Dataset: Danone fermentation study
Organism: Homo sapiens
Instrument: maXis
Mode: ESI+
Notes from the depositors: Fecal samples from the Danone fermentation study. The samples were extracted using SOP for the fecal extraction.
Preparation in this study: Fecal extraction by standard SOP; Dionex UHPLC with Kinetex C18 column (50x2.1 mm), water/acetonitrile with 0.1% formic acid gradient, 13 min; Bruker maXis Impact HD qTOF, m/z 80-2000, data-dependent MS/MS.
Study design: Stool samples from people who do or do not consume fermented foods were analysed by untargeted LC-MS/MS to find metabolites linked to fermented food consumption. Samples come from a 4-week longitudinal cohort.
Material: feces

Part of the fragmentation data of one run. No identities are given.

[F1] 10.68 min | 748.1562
strong (>30%): 725.1514 725.8323 725.4972 724.8164 726.1688 744.4998 706.4822
medium (5-30%): 226.9530 706.8303 706.1599 745.4983 744.8313 744.1673 745.1999 726.8420 709.3743 447.9116 711.3895 726.5214 745.8011 389.2542 158.9588 727.1779 362.9246 745.5510 430.9246 725.7474 725.5992

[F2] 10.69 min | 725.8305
strong (>30%): 725.8298 706.4846 706.1491 706.8201
medium (5-30%): 685.4360 707.1545 686.4391
weak (<5%): 226.9501 724.1755 707.4855 723.8511 723.5009 158.9645 87.0427 723.1658 707.8279 687.4461 722.4964 724.2415 723.9869 723.3256 705.8039 707.0620 706.0576

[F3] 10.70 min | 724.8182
strong (>30%): 724.8188 706.1503 706.4885
medium (5-30%): 685.4324 706.8145 686.4354 707.1545 723.1713 226.9521
weak (<5%): 87.0467 687.4450 706.7381 707.4877 685.3237 707.4374 701.1437 721.1611

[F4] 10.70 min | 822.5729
strong (>30%): 822.5699 803.2214 803.5600 802.8867
medium (5-30%): 803.8966 226.9545 820.5598 706.1476 785.5010 806.5298
weak (<5%): 158.9634 430.9305 706.8321 804.5687 804.2128 819.5348 789.3507 820.9173 796.5558 802.7897 698.2021 686.4428 651.7585 706.4918 748.5118 798.7094 740.8329 797.4996

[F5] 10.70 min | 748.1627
strong (>30%): 725.4977 725.8322 725.1528 724.8221 726.1665 726.5062 706.1564
medium (5-30%): 226.9508 744.8483 709.3939 706.4814 707.1439 744.4981 726.8449 725.7728 158.9667 744.1682 745.5677 447.8954 648.9611 742.7344 430.9088 681.1268 702.4793 745.1601 229.0173 745.5006 90.9760

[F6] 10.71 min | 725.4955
strong (>30%): 725.4949
medium (5-30%): 706.4851 706.1492 706.8206 685.4368 686.4384
weak (<5%): 707.1603 707.4863 707.8353 226.9499 723.5014 723.8287 718.8340 503.3142 687.4411 99.0813 679.4551 723.9857 709.4803 722.5365

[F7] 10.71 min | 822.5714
strong (>30%): 822.5703 802.8835 803.2182 803.5598
medium (5-30%): 226.9485 803.8863 804.2375 820.9265 818.5466 820.5919 803.4672 820.1852 785.5024
weak (<5%): 802.5483 804.5643 820.5493 821.0668 200.9505 818.8857 786.0283 807.2371 706.1507 802.8018 430.9174 362.9253 803.8226 158.9659 371.2397

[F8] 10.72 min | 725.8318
strong (>30%): 725.8326
medium (5-30%): 706.4846 706.1501 685.4368 706.8191 707.1558
weak (<5%): 686.4464 723.4954 724.1725 707.4849 226.9530 709.8198 723.8520 87.0449 687.4421 707.8154 438.2870 389.2537 723.1667 362.9248

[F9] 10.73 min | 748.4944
strong (>30%): 725.4990 725.8313 725.1485 724.8193 726.1639
medium (5-30%): 706.1585 226.9487 726.8430 725.7844 430.9127 726.5132 725.1058 709.3811 158.9638 745.1805 748.4871 706.4789 745.1314 746.1762 744.8992 744.9678 744.8472 437.1947 472.9156 270.9692 706.8062 745.5174 725.4225

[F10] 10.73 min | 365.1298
strong (>30%): 158.9641 90.9761 226.9513
medium (5-30%): 363.2348
weak (<5%): 363.1991 162.9650 243.0958 159.9600 251.9420 261.1093 320.0807 231.0599 163.0010 296.9935 160.9653 287.0802

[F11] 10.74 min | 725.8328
strong (>30%): 725.8314
medium (5-30%): 685.4352 706.1469 706.4862
weak (<5%): 706.8073 686.4369 723.8491 707.1617 723.4987 226.9514 687.4415 724.1760 724.1385 621.4155 723.7342 705.9792 158.9604 710.1455

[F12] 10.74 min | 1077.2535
strong (>30%): 1077.2510 1075.7271
medium (5-30%): 226.9498 1047.7339 430.9120 362.9277 1048.2288 1073.2671
weak (<5%): 498.9043 1052.7122 1053.2206 158.9671 1074.7645 1048.7234 770.8526 1049.7576 1053.7085 352.8874 1075.2529 294.9433 530.9720 735.0068 634.8762 465.9074 823.1862 216.9181 737.5066 709.4388

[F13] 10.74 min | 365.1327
strong (>30%): 365.1349
medium (5-30%): 90.9770 158.9646 226.9520
weak (<5%): 162.9976 227.9572 176.9852 363.2258 277.1883 322.9715 363.2514 124.1141 363.1752 235.1404 243.1021 250.1536 164.0011 252.8628 317.1968 91.9799 146.9783 184.8914 298.9427 294.9400 338.1435 298.9708

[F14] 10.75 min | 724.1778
strong (>30%): 685.4359 706.1481 686.4409
medium (5-30%): 706.4866 226.9490 706.8182 313.1993 583.8938 663.4578 705.7574 503.3260 720.8776 721.4702 197.1163

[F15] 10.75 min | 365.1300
strong (>30%): 226.9505 158.9637 90.9757
weak (<5%): 159.9695 363.2490 227.9541 163.0007 363.2030 243.0966 363.1617 274.0602

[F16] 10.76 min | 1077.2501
strong (>30%): 1077.2521 1075.7257
medium (5-30%): 226.9517 362.9240 430.9187
weak (<5%): 1053.7241 1048.2255 1052.7389 1048.7311 1054.2312 1047.7377 770.8448 157.1199 158.9680 1073.7485 200.9503 859.8839 940.8433 1047.2113 1075.3110 751.1337 1069.2769 959.0266 1023.7354 207.1491 311.9313 566.8902 1074.8785

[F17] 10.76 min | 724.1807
strong (>30%): 685.4408 706.4912 706.8215 686.4284 706.1478
medium (5-30%): 496.3258 721.4879 724.1899 447.2910 158.9648 226.9521 563.3700 679.4667 117.0918 371.2310 445.2824 603.4029 687.4310 707.4753

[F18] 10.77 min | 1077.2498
strong (>30%): 1077.2472 1075.7288
medium (5-30%): 226.9490 362.9280 430.9088
weak (<5%): 770.8544 1074.7828 566.9026 1048.7343 906.8179 1074.2738 90.9754 298.9748 1075.2465 158.9615 1072.8806 735.4705 1052.7273 1074.2236 702.8618 1048.2299 1073.7334 634.8760 294.9425 227.9483 447.9027 498.9090 337.1074

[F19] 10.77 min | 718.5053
strong (>30%): 715.8168 715.4776 226.9492 716.1587 716.4915 215.1423
medium (5-30%): 267.1782 331.2058 716.8177 158.9615 583.3903 430.9183 248.1604 447.9061 467.8106 101.0931 496.3383 311.0109 177.0157 495.8228 87.0427 293.1763 554.8794 284.7294 360.2487 583.8976 466.2958 621.4236

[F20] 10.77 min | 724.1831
strong (>30%): 685.4361 686.4355 706.4940
medium (5-30%): 706.1501 721.5062 117.0913 706.8150 226.9526 158.9648 90.9748 157.1028 244.1646 261.1779 363.9149 505.3350

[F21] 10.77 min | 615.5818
strong (>30%): 615.5841
medium (5-30%): 612.3926 613.3986 243.9340 611.8842
weak (<5%): 226.9510 158.9626 573.3591 559.3298 613.0771 577.1010 362.9264 546.3519 344.9404 612.3381 87.0462 312.9889 379.8972 386.1587 409.1644 547.0314 590.0582 107.9632 243.0211 272.9638 412.9211 423.4728 611.3445

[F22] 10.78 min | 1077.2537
strong (>30%): 1077.2504 1075.7317
medium (5-30%): 226.9531 430.9112 362.9280
weak (<5%): 702.8680 838.8336 770.8475 1053.2369 1074.7798 1074.2716 1075.6094 1074.7477 770.8822 1048.2451 434.9545 940.8158 1047.9272 158.9655 337.0954 1073.7565 1075.1785 1075.4137 906.8036 1074.5973 960.0995 634.8694 1039.2069

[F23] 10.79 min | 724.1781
strong (>30%): 685.4310 706.4899 686.4428
medium (5-30%): 721.5220 724.1783 226.9551 706.1496 383.2635 720.8124 496.3233 722.1259 505.3196 679.4611 157.1164

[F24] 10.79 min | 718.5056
strong (>30%): 715.8192 438.2882 716.4902 226.9502 716.1471 715.4916 505.3534 267.1760 243.9421 81.0326 158.9630 305.8774 247.8288 467.3140
medium (5-30%): 525.3513 496.3246 430.9097 554.3817 362.9331 389.2506 680.4655 554.8702 177.0157 175.1320 306.2239 325.2169 99.0777 157.1181

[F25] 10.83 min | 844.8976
strong (>30%): 822.5693 822.2292 822.9078 823.2388 226.9502
medium (5-30%): 821.5449 362.9246 841.2430 803.2180 841.9045 841.5533 840.9248 823.5804 842.2488 294.9420 568.9008 216.9367 430.9154 298.9645 802.9024 725.8474 822.9976 389.2592 842.7277 725.5074 265.9601 790.8389 823.9073

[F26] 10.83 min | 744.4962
strong (>30%): 725.8315 725.4960 726.1654 726.5042
medium (5-30%): 744.4985 226.9495 726.8315 158.9636 430.9159
weak (<5%): 741.4827 742.4879 724.8267 726.0382 472.9132 725.1495 727.1509 255.1566 725.1886 541.0798 150.1251 179.0650 542.9265 735.5174 337.1101 474.9362 647.9139 362.9180 498.8929

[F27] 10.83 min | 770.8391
strong (>30%): 226.9508 158.9631 725.4897 726.1769 725.8292
medium (5-30%): 498.9014 769.1901 430.9116 362.9236 566.8839 768.8644 744.5014 499.9067 726.5009 294.9391 434.9544 745.1663 389.2468 724.8145
weak (<5%): 768.6830 720.0159 726.6145 726.7360 634.8691 738.7693 345.1806 566.8083 726.8258

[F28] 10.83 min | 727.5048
strong (>30%): 725.8329 725.4990
weak (<5%): 725.1512 724.8173 685.4344

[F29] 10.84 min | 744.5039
strong (>30%): 725.8325 725.5007 726.1660
medium (5-30%): 744.5013 726.5037 726.8311 226.9510
weak (<5%): 725.1521 742.5184 741.4954 742.8560 265.9632 150.1266 362.9286 725.2991 430.9126 724.8188

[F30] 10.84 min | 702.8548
strong (>30%): 226.9507 430.9134 362.9248
medium (5-30%): 158.9641 566.8884 498.8919 699.9593 699.4670 698.9478 294.9393 365.1387 700.4750 90.9767 227.9549 338.1009 634.8702
weak (<5%): 603.4851 669.4330 431.9069 108.0860 700.8154 431.9341 306.9915 499.8969 632.1006 652.9434 562.3438 117.0882
